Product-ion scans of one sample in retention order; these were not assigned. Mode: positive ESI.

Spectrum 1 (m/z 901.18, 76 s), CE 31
367.64: 43
384.62: 19
486.60: 29
530.76: 30
648.14: 26
789.21: 27
808.42: 20
841.19: 58
851.13: 100
851.87: 29

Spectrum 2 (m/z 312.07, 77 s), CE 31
276.19: 4
294.15: 100

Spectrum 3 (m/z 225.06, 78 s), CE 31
208.08: 100

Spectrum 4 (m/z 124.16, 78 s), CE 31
107.06: 100

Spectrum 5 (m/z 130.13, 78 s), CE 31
84.05: 100
102.10: 2

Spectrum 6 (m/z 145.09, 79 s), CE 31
85.11: 100
86.10: 6
99.16: 3
103.10: 5
127.03: 46

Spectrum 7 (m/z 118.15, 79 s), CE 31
72.12: 100
100.10: 3

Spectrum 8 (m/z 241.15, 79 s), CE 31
84.07: 22
128.10: 29
144.14: 15
168.05: 4
196.12: 100
197.11: 10
213.14: 6
222.08: 5
223.11: 5
241.21: 6

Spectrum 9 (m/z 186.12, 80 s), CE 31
140.15: 22
168.04: 6
169.10: 100

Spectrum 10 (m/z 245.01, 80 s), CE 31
113.07: 100

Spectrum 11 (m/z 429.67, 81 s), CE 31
162.07: 12
186.19: 10
294.12: 7
341.10: 100
342.15: 7
353.13: 26
354.20: 5
370.08: 5
412.45: 8
413.28: 7

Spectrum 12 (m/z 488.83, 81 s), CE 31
164.08: 100
165.11: 12
244.95: 52
325.65: 7
326.29: 30
327.22: 5
444.26: 4
470.10: 17
471.16: 6
472.09: 4

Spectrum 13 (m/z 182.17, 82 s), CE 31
134.15: 3
136.05: 25
138.24: 3
163.09: 7
165.02: 100

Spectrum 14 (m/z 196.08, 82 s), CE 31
163.96: 6
178.03: 100
179.12: 6
196.05: 29

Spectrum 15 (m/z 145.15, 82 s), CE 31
85.10: 100
86.08: 6
99.05: 2
103.17: 5
127.17: 45

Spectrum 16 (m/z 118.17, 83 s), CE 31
72.12: 100
100.08: 23

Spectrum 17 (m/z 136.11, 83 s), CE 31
89.16: 4
107.11: 5
118.99: 100

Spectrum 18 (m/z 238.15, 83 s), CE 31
178.09: 4
192.16: 9
194.10: 24
195.10: 3
202.12: 3
220.10: 100
221.19: 10

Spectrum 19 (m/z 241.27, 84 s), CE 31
84.13: 20
128.15: 24
144.12: 13
168.16: 4
196.10: 100
197.22: 11
213.09: 6
222.12: 18
223.06: 6
241.17: 6

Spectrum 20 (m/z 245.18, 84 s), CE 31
113.15: 8
115.12: 31
157.11: 99
158.18: 25
172.19: 9
175.12: 100
176.17: 7
203.24: 8
214.10: 85
227.09: 7

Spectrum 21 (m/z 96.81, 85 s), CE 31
55.19: 12
67.23: 10
69.09: 100
70.32: 3
79.04: 40
97.16: 27

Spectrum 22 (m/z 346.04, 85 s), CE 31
152.12: 100

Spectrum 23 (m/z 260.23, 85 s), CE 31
84.10: 21
129.10: 100
130.18: 6
147.10: 14
197.14: 3
213.12: 6
223.13: 4
241.07: 75
242.12: 27
243.20: 65

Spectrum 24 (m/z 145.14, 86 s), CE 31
85.13: 100
86.18: 6
103.11: 5
127.09: 44

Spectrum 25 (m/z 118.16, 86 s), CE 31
72.14: 100

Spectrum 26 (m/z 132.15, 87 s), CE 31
86.12: 100

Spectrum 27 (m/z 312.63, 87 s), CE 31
127.06: 77
132.14: 14
145.14: 29
173.07: 85
287.73: 34
291.29: 28
293.70: 52
294.96: 27
296.96: 13
300.79: 100

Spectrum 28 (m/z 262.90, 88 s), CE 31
86.19: 5
131.42: 8
132.10: 100
173.07: 11
187.02: 11
203.20: 5
217.13: 5
230.90: 23
244.16: 3
245.16: 12

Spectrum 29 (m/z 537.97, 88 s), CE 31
245.09: 100
406.16: 3
406.77: 40
529.03: 25

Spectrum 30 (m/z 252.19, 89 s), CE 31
136.08: 40
162.10: 32
163.20: 3
188.07: 7
192.05: 13
206.07: 55
207.04: 6
229.22: 2
234.06: 100
235.06: 12

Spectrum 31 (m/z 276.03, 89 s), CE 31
145.13: 60
258.16: 100

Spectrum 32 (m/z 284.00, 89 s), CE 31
152.22: 100

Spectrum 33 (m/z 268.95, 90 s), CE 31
137.20: 100

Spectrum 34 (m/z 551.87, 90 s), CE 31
283.99: 100
450.64: 2
529.91: 2
543.12: 11

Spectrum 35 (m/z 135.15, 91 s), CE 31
89.24: 100

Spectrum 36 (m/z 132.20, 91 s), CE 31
86.13: 100

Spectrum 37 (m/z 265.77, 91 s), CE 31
131.23: 41
132.15: 27
135.10: 21
180.19: 43
191.11: 41
219.05: 30
234.05: 31
247.17: 48
248.13: 21
251.01: 100

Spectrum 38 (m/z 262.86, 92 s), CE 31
131.14: 54
132.19: 72
148.08: 33
173.21: 32
187.06: 36
204.14: 100
216.05: 76
231.05: 64
244.00: 70
245.16: 46

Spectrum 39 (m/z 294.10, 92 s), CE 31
276.15: 100

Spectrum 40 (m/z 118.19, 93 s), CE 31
72.12: 100

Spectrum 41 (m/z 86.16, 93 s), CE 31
58.20: 100
68.06: 15
69.15: 13

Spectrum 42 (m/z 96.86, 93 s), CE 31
55.13: 8
69.02: 100
79.17: 57

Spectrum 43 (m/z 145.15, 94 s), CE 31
85.11: 100
86.14: 6
99.07: 5
103.12: 4
127.05: 52

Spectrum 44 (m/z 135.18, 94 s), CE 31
89.14: 100

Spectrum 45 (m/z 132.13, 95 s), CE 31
86.14: 100

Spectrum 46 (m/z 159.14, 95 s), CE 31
99.14: 100
100.13: 64
117.05: 12
140.34: 4
141.10: 23

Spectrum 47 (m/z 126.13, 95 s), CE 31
109.19: 100

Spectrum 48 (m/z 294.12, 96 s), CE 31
276.17: 100

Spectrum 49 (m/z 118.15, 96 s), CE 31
72.09: 100

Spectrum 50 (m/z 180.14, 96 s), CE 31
110.05: 22
133.13: 30
134.15: 39
135.14: 38
137.11: 100
138.22: 24
152.10: 14
162.16: 61
163.12: 64
180.17: 48

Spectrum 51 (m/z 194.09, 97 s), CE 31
152.11: 100

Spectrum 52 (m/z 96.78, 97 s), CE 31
55.12: 94
67.24: 6
68.21: 7
69.19: 78
79.10: 100
80.23: 19
97.16: 18

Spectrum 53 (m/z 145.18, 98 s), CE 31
85.10: 100
86.10: 7
99.20: 3
103.08: 5
127.06: 48

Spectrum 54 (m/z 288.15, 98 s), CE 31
270.12: 100

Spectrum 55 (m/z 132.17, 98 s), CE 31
86.15: 100

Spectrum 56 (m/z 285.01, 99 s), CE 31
153.05: 100

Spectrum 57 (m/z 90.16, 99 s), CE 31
57.53: 2
61.37: 22
62.16: 38
72.13: 100
73.09: 8

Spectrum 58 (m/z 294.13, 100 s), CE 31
210.25: 4
276.14: 100

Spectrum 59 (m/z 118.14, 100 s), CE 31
72.09: 100

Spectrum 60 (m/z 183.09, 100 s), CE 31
126.03: 5
134.16: 4
135.11: 6
136.10: 5
155.02: 100
156.13: 6
164.08: 4
165.08: 7
166.01: 4

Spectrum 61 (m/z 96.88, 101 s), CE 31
55.19: 14
67.07: 9
68.08: 14
69.11: 100
77.20: 2
79.12: 87
80.05: 3
81.19: 11
97.03: 7

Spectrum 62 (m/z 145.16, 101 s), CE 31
85.13: 100
86.20: 7
99.15: 3
103.10: 5
127.06: 50

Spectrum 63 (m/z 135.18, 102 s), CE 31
89.13: 100
107.07: 2

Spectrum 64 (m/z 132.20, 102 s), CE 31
86.13: 100

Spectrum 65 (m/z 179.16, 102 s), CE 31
132.20: 6
133.06: 24
146.99: 11
150.06: 12
151.10: 21
160.04: 6
161.17: 17
162.09: 100
163.08: 10
179.08: 16

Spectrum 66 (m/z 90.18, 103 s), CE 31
61.55: 30
62.19: 34
72.06: 100
73.22: 13

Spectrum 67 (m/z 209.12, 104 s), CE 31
192.08: 100

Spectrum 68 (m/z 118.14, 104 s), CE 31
72.10: 100

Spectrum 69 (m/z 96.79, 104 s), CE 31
67.98: 100
69.16: 91
78.85: 50

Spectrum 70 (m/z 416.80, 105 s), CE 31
146.09: 2
192.14: 22
209.05: 100
399.29: 4

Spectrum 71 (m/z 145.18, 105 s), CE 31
85.12: 100
86.10: 6
99.10: 5
103.09: 5
127.04: 52

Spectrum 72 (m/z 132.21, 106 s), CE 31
86.26: 100

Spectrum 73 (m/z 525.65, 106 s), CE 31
157.15: 5
185.04: 18
314.17: 6
415.37: 22
424.32: 11
433.44: 36
502.24: 8
507.49: 21
516.28: 100
516.94: 48

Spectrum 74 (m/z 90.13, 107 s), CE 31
57.34: 2
60.44: 4
61.21: 15
62.05: 33
72.11: 100
73.15: 6

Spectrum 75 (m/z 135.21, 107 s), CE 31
89.17: 100
107.00: 2

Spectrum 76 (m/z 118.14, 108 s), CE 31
72.12: 100

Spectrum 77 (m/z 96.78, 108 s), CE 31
53.09: 5
55.24: 24
67.46: 7
68.20: 23
69.17: 100
79.13: 58

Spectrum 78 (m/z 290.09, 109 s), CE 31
171.12: 3
272.13: 100

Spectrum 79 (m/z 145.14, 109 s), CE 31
85.11: 100
86.09: 7
99.17: 3
103.18: 5
127.17: 47

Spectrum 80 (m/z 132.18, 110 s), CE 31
86.15: 100

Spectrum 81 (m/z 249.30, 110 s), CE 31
81.19: 13
85.09: 24
95.09: 21
113.08: 22
122.09: 14
137.14: 100
138.24: 9
178.15: 38
221.20: 15
249.24: 26

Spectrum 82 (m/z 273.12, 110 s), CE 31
86.19: 24
116.15: 5
129.16: 7
215.21: 7
216.26: 5
223.36: 100
243.15: 17
254.03: 5
260.26: 5
266.91: 6

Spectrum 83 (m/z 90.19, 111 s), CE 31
61.33: 23
62.11: 47
72.11: 100
73.21: 9
90.32: 4

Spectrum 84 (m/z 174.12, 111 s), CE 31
127.17: 19
128.18: 100
157.17: 3

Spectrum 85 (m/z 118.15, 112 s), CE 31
72.11: 100

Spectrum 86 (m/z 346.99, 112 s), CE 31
128.20: 5
174.17: 100

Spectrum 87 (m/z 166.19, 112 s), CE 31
120.16: 100
149.06: 3

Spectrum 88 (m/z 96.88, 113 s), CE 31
69.34: 100
79.24: 26

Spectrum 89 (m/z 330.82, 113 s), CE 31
120.08: 6
166.17: 100

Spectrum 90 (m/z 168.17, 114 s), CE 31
120.11: 20
121.10: 100
122.19: 6
150.02: 5

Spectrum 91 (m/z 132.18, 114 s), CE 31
86.12: 100
103.07: 7
104.18: 6

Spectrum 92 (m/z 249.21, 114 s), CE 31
81.11: 12
85.24: 19
95.11: 18
113.16: 22
122.17: 20
137.14: 100
178.13: 41
179.16: 8
221.17: 16
249.20: 25

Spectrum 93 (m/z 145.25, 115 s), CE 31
85.14: 100
86.11: 7
99.10: 4
103.11: 5
127.05: 49
128.14: 2

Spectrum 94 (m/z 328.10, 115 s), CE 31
310.15: 100

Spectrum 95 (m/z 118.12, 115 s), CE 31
72.14: 100

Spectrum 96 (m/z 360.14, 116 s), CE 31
124.08: 3
180.17: 3
198.20: 100

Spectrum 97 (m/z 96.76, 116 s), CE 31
55.17: 20
56.36: 2
66.97: 6
68.23: 12
69.20: 100
70.36: 5
79.20: 27

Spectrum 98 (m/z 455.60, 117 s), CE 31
157.20: 39
185.09: 100
265.20: 31
271.28: 30
293.02: 30
337.92: 41
373.97: 39
437.05: 93
442.38: 32
445.65: 31

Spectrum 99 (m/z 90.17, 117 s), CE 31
61.13: 28
61.99: 49
72.15: 100
73.23: 5
90.24: 3

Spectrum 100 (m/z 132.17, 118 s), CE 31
86.14: 100

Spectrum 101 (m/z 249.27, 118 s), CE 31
81.23: 10
85.09: 25
95.13: 18
113.11: 21
122.20: 15
137.14: 100
178.17: 39
179.17: 9
221.20: 18
249.22: 24

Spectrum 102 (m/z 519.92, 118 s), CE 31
154.15: 3
196.12: 100
357.97: 26

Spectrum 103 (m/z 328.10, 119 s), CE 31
310.16: 100

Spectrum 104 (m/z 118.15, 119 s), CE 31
72.10: 100

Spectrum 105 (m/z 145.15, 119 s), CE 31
85.12: 100
86.12: 6
99.14: 4
103.13: 4
127.07: 49

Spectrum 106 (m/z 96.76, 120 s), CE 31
55.08: 22
67.07: 28
69.06: 100
76.22: 6
79.16: 54
81.93: 5
97.02: 11

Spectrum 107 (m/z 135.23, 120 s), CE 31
89.27: 100

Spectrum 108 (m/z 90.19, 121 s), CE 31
60.24: 5
61.15: 8
62.03: 53
72.10: 100
73.12: 9
90.25: 3

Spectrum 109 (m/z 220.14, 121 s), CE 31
72.15: 2
90.10: 41
116.14: 4
174.06: 4
184.16: 25
202.11: 100

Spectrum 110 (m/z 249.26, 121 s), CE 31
81.12: 13
85.07: 20
95.12: 18
113.16: 25
122.12: 17
137.15: 100
138.23: 10
178.15: 37
221.30: 15
249.25: 27

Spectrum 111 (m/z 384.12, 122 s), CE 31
252.06: 100
253.10: 5

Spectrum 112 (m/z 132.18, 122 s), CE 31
86.23: 100

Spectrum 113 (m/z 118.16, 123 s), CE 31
72.11: 100

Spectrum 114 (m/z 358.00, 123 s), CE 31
137.06: 3
154.11: 4
196.16: 100
268.97: 2
287.59: 3
311.31: 3
313.16: 3
340.02: 58
341.32: 20
349.95: 4

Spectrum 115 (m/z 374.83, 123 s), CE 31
157.03: 3
207.20: 2
223.09: 2
272.30: 2
290.38: 3
340.19: 81
346.15: 2
356.33: 5
357.26: 33
358.05: 100

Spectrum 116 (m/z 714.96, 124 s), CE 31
357.23: 9
358.06: 100
520.01: 9
552.27: 6
552.98: 6
603.62: 5
612.66: 5
630.76: 15
696.38: 6
699.35: 5

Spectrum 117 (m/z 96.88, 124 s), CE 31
55.16: 18
56.14: 16
67.05: 25
69.16: 100
78.96: 41

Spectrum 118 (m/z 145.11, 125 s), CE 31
85.12: 100
86.17: 6
99.09: 4
103.19: 4
127.06: 49

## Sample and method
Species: Rattus norvegicus
Instrument: Thermo Q Exactive Orbitrap
Study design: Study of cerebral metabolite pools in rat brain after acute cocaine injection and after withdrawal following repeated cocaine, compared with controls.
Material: brain tissue
Method: positive mode, reversed phase C18-PFP
Sample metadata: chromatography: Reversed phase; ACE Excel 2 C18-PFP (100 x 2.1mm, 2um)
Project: Cocaine administration and withdrawal
